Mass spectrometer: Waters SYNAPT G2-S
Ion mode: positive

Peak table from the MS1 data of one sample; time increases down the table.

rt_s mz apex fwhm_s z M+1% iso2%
875 248.860 1.8e3 8 - - -
875 91.498 1.5e3 13 - - -
875 167.981 1.4e3 10 - - -
875 101.957 1.4e3 11 - - -
875 453.794 1.3e3 13 - - -
875 145.948 1.1e3 11 - - -
875 79.989 8.8e2 10 - - -
875 140.982 8.8e2 8 - - -
875 87.997 7.6e2 17 - - -
875 125.965 7.5e2 10 - - -
875 100.503 7.1e2 10 - - -
875 70.984 6.3e2 8 - - -
875 133.968 6.2e2 13 - - -
875 101.949 5.6e2 15 - - -
877 98.954 4.8e4 10 - - -
877 84.952 2.6e4 8 - - -
877 100.950 1.7e4 10 - - -
877 232.887 1.2e4 8 - - -
877 124.958 6.6e3 10 - - -
877 125.980 5.3e3 6 - - -
877 230.886 5.0e3 6 - - -
877 140.988 3.0e3 10 - - -
877 184.880 2.6e3 9 - - -
877 117.953 2.1e3 10 - - -
877 243.882 1.6e3 13 - - -
877 78.992 1.4e3 10 - - -
877 69.986 1.3e3 13 - - -
877 96.965 1.2e3 8 - - -
877 225.908 9.7e2 13 - - -
877 104.947 8.1e2 19 - - -
877 215.885 7.4e2 8 - - -
877 186.997 6.8e2 9 - - -
877 112.960 6.6e2 15 - - -
877 97.946 5.8e2 8 - - -
877 360.853 5.4e2 11 - - -
879 156.884 8.5e2 9 - - -
893 101.943 1.8e3 11 - - -
893 131.923 1.2e3 13 - - -
893 142.971 9.6e2 11 - - -
